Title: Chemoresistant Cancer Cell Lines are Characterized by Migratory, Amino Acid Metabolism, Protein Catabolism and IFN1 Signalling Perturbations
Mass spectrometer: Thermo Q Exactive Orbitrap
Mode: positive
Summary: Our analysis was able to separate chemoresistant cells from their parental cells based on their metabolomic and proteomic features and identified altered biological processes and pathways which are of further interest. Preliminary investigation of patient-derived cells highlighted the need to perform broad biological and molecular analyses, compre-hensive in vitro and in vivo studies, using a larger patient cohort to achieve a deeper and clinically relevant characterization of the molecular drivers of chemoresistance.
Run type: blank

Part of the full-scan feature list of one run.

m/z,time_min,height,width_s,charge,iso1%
144.9382,8.32,1.8e6,79,-,-
144.9593,8.34,2.0e6,10,-,-
112.0870,8.47,3.6e6,433,-,-
145.0284,8.61,1.6e6,30,-,-
144.9727,8.67,3.4e6,15,-,-
146.9682,8.70,1.7e6,16,-,-
418.2910,8.75,2.1e6,74,-,-
375.2389,8.75,1.4e6,20,-,-
374.2365,8.81,7.8e6,119,-,-
146.9852,8.91,5.3e6,34,-,-
144.9631,9.00,3.7e6,18,-,-
146.9608,9.00,1.6e6,20,-,-
144.9727,9.05,3.5e6,12,-,-
146.9682,9.05,1.8e6,12,-,-
144.9352,9.08,2.2e6,55,-,-
215.0353,9.08,1.9e6,155,-,-
373.2331,9.09,3.6e7,125,-,-
349.2645,9.11,3.6e6,45,1,13
141.1136,9.12,3.0e6,218,-,-
144.9665,9.16,3.2e6,11,-,-
95.0604,9.20,1.5e6,181,-,-
146.9853,9.26,3.6e6,161,-,-
145.0047,9.32,1.8e6,17,-,-
144.9666,9.41,2.4e6,11,-,-
144.9610,9.43,1.8e6,6,-,-
349.7664,9.43,1.7e6,10,-,-
146.9995,9.43,1.4e6,13,-,-
131.1623,9.56,1.5e6,33,-,-
144.9622,9.64,2.9e6,16,-,-
130.1591,9.66,1.3e7,43,-,-
145.0301,9.76,1.8e6,25,-,-
144.9379,9.88,1.7e6,66,-,-
210.8988,9.88,1.5e6,21,-,-
244.8784,9.90,3.5e6,109,-,-
145.0048,9.91,2.6e6,5,-,-
227.6770,9.97,1.7e6,16,-,-
145.0012,10.02,3.1e6,35,-,-
121.9581,10.09,1.6e6,173,-,-
276.7278,10.11,1.6e6,61,-,-
144.9658,10.19,2.2e6,13,-,-
162.9846,10.43,2.4e6,258,-,-
146.9582,10.46,1.4e6,5,-,-
123.9645,10.49,3.2e6,414,-,-
104.0707,10.55,2.4e6,125,-,-
145.0050,10.56,2.1e6,5,-,-
145.0269,10.56,1.7e6,39,-,-
144.9975,10.63,3.6e6,45,-,-
146.9961,10.63,1.7e6,19,-,-
144.9869,10.66,8.9e6,95,-,-
144.9610,10.69,3.7e6,14,-,-
146.9585,10.69,1.7e6,13,-,-
132.1019,10.69,1.4e6,110,-,-
341.7638,10.70,2.5e6,88,-,-
145.0059,10.75,1.7e6,13,-,-
145.0007,10.79,2.8e6,7,-,-
414.7812,10.81,1.7e6,8,-,-
145.0010,10.94,4.3e6,7,-,-
144.9667,10.94,1.9e6,6,-,-
146.9995,10.94,1.9e6,6,-,-
104.0707,10.97,2.5e6,31,-,-
144.9868,11.02,8.8e6,63,-,-
144.9608,11.02,3.0e6,7,-,-
106.0864,11.03,1.5e6,219,-,-
242.8805,11.11,2.9e6,129,-,-
118.0864,11.13,1.2e7,355,-,-
144.9578,11.17,1.7e6,6,-,-
257.1519,11.19,2.2e6,229,-,-
145.0018,11.20,3.8e6,6,-,-
144.9661,11.20,2.9e6,9,-,-
147.0002,11.20,1.6e6,7,-,-
194.1176,11.28,3.3e6,214,-,-
212.8971,11.28,1.3e6,88,-,-
164.9815,11.29,1.5e6,74,-,-
144.9602,11.31,3.7e6,6,-,-
146.9579,11.31,1.5e6,7,-,-
192.1384,11.41,1.7e7,39,1,13
144.9386,11.41,1.4e6,18,-,-
104.0707,11.44,2.7e6,25,-,-
144.9665,11.49,2.5e6,14,-,-
212.1161,11.50,1.5e6,162,-,-
250.0510,11.70,2.3e6,171,-,-
144.9387,11.76,1.4e6,31,-,-
104.0707,11.87,2.8e6,7,-,-
133.1336,11.88,1.0e7,15,-,-
144.9611,11.92,3.0e6,5,-,-
214.1000,11.92,1.6e6,131,-,-
146.9590,11.92,1.3e6,8,-,-
145.0069,11.93,1.6e6,5,-,-
144.9666,11.95,1.7e6,25,-,-
234.0770,11.99,1.1e7,205,-,-
214.0908,11.99,8.0e6,187,-,-
104.0706,12.01,2.7e6,6,-,-
213.0988,12.07,1.4e7,201,-,-
224.1281,12.08,5.2e6,225,-,-
146.9994,12.08,1.4e6,10,-,-
145.0004,12.14,3.0e6,9,-,-
212.0951,12.19,1.8e8,195,-,-
144.9648,12.20,1.7e6,11,-,-
145.0034,12.22,2.0e6,6,-,-
146.9961,12.49,1.3e6,18,-,-
144.9598,12.61,3.0e6,5,-,-
145.0007,12.61,2.2e6,12,-,-
144.9664,12.69,1.9e6,13,-,-
146.9996,12.69,1.4e6,9,-,-
144.9631,12.81,1.7e6,9,-,-
144.9603,12.92,1.8e6,14,-,-
145.0285,13.05,1.5e6,71,-,-
156.0768,13.08,1.6e6,200,-,-
149.1286,13.16,2.0e6,12,-,-
145.0303,13.16,1.4e6,14,-,-
145.0015,13.21,2.8e6,20,-,-
145.0047,13.25,2.0e6,6,-,-
144.9702,13.30,3.5e6,91,-,-
144.9664,13.30,2.3e6,26,-,-
146.9683,13.33,1.5e6,98,-,-
117.1388,13.42,2.2e6,28,-,-
145.0284,13.42,1.4e6,27,-,-
188.1757,13.55,2.7e6,139,-,-
144.9666,13.61,2.5e6,17,-,-
144.9592,13.68,1.4e6,10,-,-
144.9371,13.74,1.5e6,92,-,-
370.0129,13.77,2.3e6,54,-,-
144.9627,13.83,2.5e6,5,-,-
144.9710,13.90,3.8e6,116,-,-
128.9437,13.90,1.3e6,12,-,-
352.2532,13.92,2.9e6,72,-,-
144.9976,13.92,2.5e6,36,-,-
144.9727,13.93,2.3e6,84,-,-
144.9940,13.98,3.4e6,95,-,-
372.0107,14.02,1.6e6,46,-,-
144.9607,14.07,1.9e6,5,-,-
351.2503,14.13,2.3e7,112,-,-
128.9625,14.13,2.0e6,30,-,-
145.0011,14.15,2.2e6,20,-,-
351.7519,14.21,1.0e7,108,1,4
395.2153,14.22,2.0e6,103,1,28
128.9430,14.36,2.2e6,44,-,-
128.9694,14.36,2.0e6,15,-,-
128.9349,14.36,1.7e6,15,-,-
128.9405,14.42,1.5e6,24,-,-
128.9620,14.43,2.2e6,20,-,-
130.9665,14.46,4.2e6,369,-,-
579.8655,14.49,1.4e6,16,-,-
144.9632,14.54,1.5e6,13,-,-
128.9377,14.54,1.3e6,14,-,-
144.9977,14.57,1.7e6,14,-,-
128.9625,14.64,2.7e6,41,-,-
132.9648,14.66,2.6e6,64,-,-
701.4928,14.67,6.8e6,199,-,-
128.9666,14.69,1.8e6,5,-,-
476.3289,14.70,7.0e6,207,-,-
128.9731,14.75,1.8e6,6,-,-
128.9705,14.76,2.4e6,14,-,-
128.9347,14.76,2.1e6,9,-,-
144.9628,14.76,1.7e6,14,-,-
477.3319,14.78,1.5e6,81,-,-
702.4961,14.85,3.5e6,107,-,-
1011.2676,14.96,2.0e6,6,-,-
128.9434,14.99,2.7e6,40,-,-
128.9574,15.01,5.3e6,12,-,-
864.7886,15.01,1.6e6,15,-,-
105.0425,15.04,3.4e6,42,-,-
948.7778,15.08,1.6e6,47,-,-
720.7744,15.17,1.7e6,15,-,-
105.0424,15.19,3.4e6,7,-,-
1064.2516,15.20,1.3e6,33,-,-
927.2861,15.23,1.8e6,8,-,-
373.7338,15.28,1.4e6,49,-,-
128.9436,15.29,3.0e6,22,-,-
128.9347,15.29,2.0e6,7,-,-
145.0016,15.29,1.4e6,12,-,-
128.9915,15.29,1.4e6,44,-,-
780.8068,15.31,1.5e6,14,-,-
249.1573,15.35,7.4e6,151,-,-
1105.7415,15.35,3.1e6,71,-,-
1273.7035,15.41,1.5e6,14,-,-
475.3256,15.43,2.5e7,208,-,-
128.9696,15.43,2.6e6,5,-,-
404.2326,15.43,1.9e6,48,-,-
780.8328,15.43,1.5e6,14,-,-
144.9664,15.43,1.3e6,8,-,-
88.9790,15.44,1.5e6,14,-,-
144.9937,15.46,2.0e6,27,-,-
359.9223,15.47,1.4e6,33,-,-
864.7865,15.49,2.4e6,8,-,-
717.3308,15.49,1.3e6,13,-,-
863.8144,15.50,2.0e6,64,-,-
190.9540,15.52,1.6e6,54,-,-
927.7880,15.53,1.6e6,55,-,-
319.9035,15.56,2.8e6,114,-,-
398.8849,15.56,1.9e6,52,-,-
696.8564,15.56,1.6e6,14,-,-
402.8822,15.58,2.5e7,151,-,-
552.8094,15.58,6.9e6,124,-,-
154.9468,15.58,2.8e6,99,-,-
341.8855,15.58,1.8e6,122,-,-
169.9495,15.59,1.8e6,122,-,-
928.7578,15.61,2.3e6,62,-,-
612.8723,15.61,1.6e6,30,-,-
88.9790,15.61,1.5e6,10,-,-
747.8300,15.62,6.1e6,135,-,-
105.0425,15.62,4.0e6,24,-,-
128.9431,15.62,3.4e6,33,-,-
128.9694,15.62,2.9e6,5,-,-
874.3042,15.62,2.0e6,53,-,-
655.8332,15.62,1.5e6,69,-,-
145.0015,15.62,1.4e6,9,-,-
770.3131,15.62,1.3e6,30,-,-
274.9346,15.64,1.5e7,173,-,-
382.9048,15.64,1.7e6,112,-,-
1180.7037,15.65,1.6e6,7,-,-
128.9457,15.67,2.8e6,8,-,-
128.9340,15.67,1.4e6,7,-,-
610.8652,15.68,2.7e7,147,-,-
1189.7241,15.70,3.4e6,43,-,-
663.8475,15.71,5.5e6,142,-,-
832.3138,15.71,1.8e6,51,-,-
789.8207,15.73,6.4e6,99,-,-
128.9575,15.73,5.2e6,5,-,-
779.8328,15.73,2.7e6,109,-,-
1064.7506,15.73,1.5e6,24,-,-
716.8294,15.74,2.9e7,142,-,-
643.8381,15.74,2.5e6,75,-,-
601.8476,15.74,2.3e6,44,-,-
790.3223,15.74,1.6e6,20,2,68
380.9005,15.76,4.5e7,159,-,-
769.8112,15.76,4.5e6,67,-,-
88.9789,15.76,1.4e6,12,-,-
358.8930,15.78,5.7e6,152,-,-
1041.7695,15.78,3.3e6,33,1,28
843.3035,15.78,2.2e6,69,2,73
780.8073,15.78,1.7e6,26,-,-
718.8340,15.78,1.6e6,54,-,-
487.8693,15.78,1.5e6,73,-,-
570.8472,15.79,1.6e7,142,-,-
128.9618,15.79,3.9e6,122,-,-
128.9667,15.79,3.1e6,7,-,-
969.7790,15.79,3.0e6,106,-,-
443.9047,15.79,1.5e6,37,-,-
780.8287,15.79,1.3e6,8,-,-
853.7931,15.81,4.5e6,84,1,16
548.8658,15.82,3.1e7,150,-,-
1242.7077,15.82,3.6e6,67,-,-
885.2950,15.82,2.4e6,83,2,146
1053.7625,15.82,2.3e6,74,-,-
1116.7431,15.82,2.2e6,85,-,-
128.9536,15.84,4.4e8,173,-,-
252.9283,15.84,2.0e7,162,-,-
208.9385,15.84,5.6e6,157,-,-
1094.7505,15.84,4.5e6,70,-,-
937.7769,15.84,4.0e6,77,-,-
969.2773,15.84,1.8e6,31,-,-
241.8812,15.84,1.5e6,43,-,-
234.9178,15.85,1.1e8,171,-,-
358.9186,15.85,2.2e7,163,-,-
1198.7435,15.85,4.1e6,105,-,-
979.7670,15.85,3.5e6,86,1,26
1167.7430,15.85,2.0e6,21,-,-
694.8473,15.87,2.6e7,147,-,-
968.7762,15.87,1.4e7,118,-,-
738.8116,15.87,9.8e6,131,-,-
1074.7410,15.87,4.7e6,92,-,-
1137.7452,15.87,2.6e6,103,-,-
1125.7507,15.87,2.3e6,36,-,-
1262.7167,15.87,2.0e6,27,-,-
526.8837,15.88,4.7e7,155,-,-
106.9717,15.88,1.5e7,145,-,-
705.8385,15.88,6.5e6,134,-,-
674.8382,15.88,5.3e6,111,-,-
1158.7244,15.88,4.6e6,97,-,-
760.7925,15.88,3.4e6,90,-,-
1021.7594,15.88,3.3e6,70,-,-
1147.7322,15.88,3.1e6,80,-,-
128.9695,15.88,2.8e6,21,-,-
128.9457,15.88,2.4e6,11,-,-
759.3225,15.88,1.9e6,19,-,-
128.9939,15.88,1.3e6,20,-,-
632.8472,15.90,2.9e7,145,-,-
1114.7597,15.90,1.0e7,124,-,-
621.8561,15.90,3.2e6,40,-,-
128.9351,15.90,2.3e6,8,-,-
916.2971,15.90,1.9e6,14,-,-
658.7746,15.90,1.9e6,91,-,-
800.8116,15.91,2.7e7,131,-,-
727.8209,15.91,4.2e6,82,1,18
999.7768,15.91,3.8e6,79,-,-
1137.2418,15.91,1.8e6,18,-,-
88.9790,15.91,1.6e6,14,-,-
276.9147,15.91,1.4e6,57,-,-
380.8749,15.93,2.4e7,149,-,-
906.7760,15.93,6.4e6,110,-,-
895.7852,15.93,3.7e6,82,-,-
636.7912,15.93,2.8e6,88,-,-
1200.7200,15.93,2.1e6,57,-,-
465.8864,15.93,2.0e6,46,-,-
634.8523,15.93,1.7e6,57,-,-
296.9181,15.94,5.6e7,167,-,-
884.7939,15.94,2.1e7,130,-,-
778.8294,15.94,2.0e7,146,-,-
1136.7423,15.94,1.4e7,110,-,-
862.8116,15.94,1.2e7,130,-,-
128.9574,15.94,5.5e6,10,-,-
831.8125,15.94,5.3e6,108,-,-
915.7946,15.94,4.3e6,96,-,-
802.8138,15.94,1.6e6,42,-,-
675.3397,15.94,1.6e6,8,-,-
571.8513,15.94,1.5e6,49,-,-
1053.2599,15.94,1.5e6,40,-,-
696.8163,15.94,1.5e6,24,-,-
212.9359,15.96,1.8e7,163,-,-
442.9010,15.96,1.5e7,157,-,-
654.8293,15.96,1.3e7,137,-,-
1030.7773,15.96,1.2e7,125,1,17
1220.7252,15.96,1.2e7,108,1,21
926.7857,15.96,7.0e6,92,-,-
530.8285,15.96,4.3e6,131,-,-
957.7849,15.96,4.2e6,74,-,-
381.9040,15.96,2.6e6,145,-,-
1083.7589,15.96,2.5e6,64,-,-
1012.7399,15.96,2.0e6,38,-,-
128.9149,15.96,1.5e6,36,-,-
739.8148,15.96,1.5e6,52,-,-
886.7945,15.96,1.4e6,99,-,-
168.9461,15.97,1.2e8,172,-,-
873.8030,15.97,6.0e6,80,-,-
1178.7343,15.97,3.7e6,73,-,-
633.8503,15.97,2.8e6,126,-,-
946.7939,15.99,1.2e7,129,-,-
590.8566,15.99,2.1e6,47,-,-
170.9503,15.99,1.4e6,43,-,-
129.9570,16.00,6.0e6,167,-,-
698.7938,16.00,4.0e6,111,-,-
1231.7168,16.00,2.6e6,46,-,-
297.9217,16.00,2.3e6,142,-,-
1032.7619,16.00,2.3e6,75,-,-
403.8860,16.00,1.6e6,62,-,-
1179.2339,16.00,1.5e6,64,-,-
822.7939,16.02,8.0e6,116,-,-
1010.7680,16.02,6.0e6,93,-,-
105.0425,16.02,4.9e6,48,-,-
990.7589,16.02,4.6e6,105,-,-
811.8028,16.02,4.6e6,75,-,-
1063.7503,16.02,3.9e6,65,-,-
611.8689,16.02,2.9e6,132,-,-
144.9930,16.02,1.6e6,16,-,-
685.8286,16.03,3.6e6,62,-,-
1022.2595,16.03,1.4e6,34,2,66
1052.7598,16.05,1.3e7,118,-,-
527.8872,16.05,4.4e6,135,-,-
614.8103,16.05,4.2e6,127,-,-
801.8146,16.05,3.7e6,122,-,-
801.3133,16.05,2.1e6,51,-,-
748.3307,16.05,1.7e6,52,-,-
706.3400,16.05,1.4e6,22,-,-
1115.7620,16.06,2.3e6,41,-,-
550.8706,16.06,1.8e6,43,-,-
508.8469,16.08,7.2e6,143,-,-
782.7745,16.08,2.5e6,76,-,-
1095.2497,16.08,2.1e6,16,-,-
804.7560,16.08,1.7e6,51,-,-
486.8382,16.09,4.4e6,121,-,-
1096.7232,16.09,1.6e6,71,-,-
318.8999,16.11,5.5e7,159,-,-
340.8816,16.11,4.1e7,154,-,-
464.8830,16.11,2.7e7,150,-,-
446.8455,16.11,2.0e7,146,-,-
676.8106,16.11,8.2e6,118,-,-
128.9635,16.11,3.4e6,107,-,-
128.9717,16.11,2.0e6,9,-,-
559.8564,16.11,1.5e6,24,-,-
274.9102,16.12,6.8e7,161,-,-
486.8657,16.12,2.0e7,147,-,-
424.8640,16.12,1.4e7,147,-,-
717.8328,16.12,3.5e6,116,-,-
549.8691,16.12,2.6e6,137,-,-
947.7966,16.12,1.9e6,81,-,-
1138.7371,16.12,1.7e6,41,-,-
1209.7314,16.12,1.6e6,10,-,-
88.9787,16.12,1.4e6,6,-,-
152.9485,16.14,5.5e6,110,-,-
147.9981,16.14,1.8e6,75,-,-
128.9907,16.14,1.4e6,13,-,-
1190.7243,16.14,1.3e6,7,-,-
958.2858,16.15,1.5e6,43,-,-
415.2237,16.15,1.4e6,29,-,-
842.8023,16.17,8.0e6,108,-,-
758.8201,16.17,7.5e6,115,-,-
528.8884,16.18,2.5e6,115,-,-
128.9435,16.23,2.9e6,17,-,-
791.7925,16.23,1.3e6,55,-,-
130.9578,16.24,3.7e6,153,1,16
896.2859,16.24,1.5e6,8,-,-
874.8039,16.24,1.4e6,35,-,-
695.8504,16.26,3.3e6,129,-,-
592.8333,16.29,6.0e6,136,-,-
1262.7138,16.30,1.9e6,7,-,-
275.9137,16.33,2.2e6,133,-,-
780.8053,16.33,1.6e6,10,-,-
128.9387,16.35,2.4e6,8,-,-
844.7742,16.35,1.8e6,14,-,-
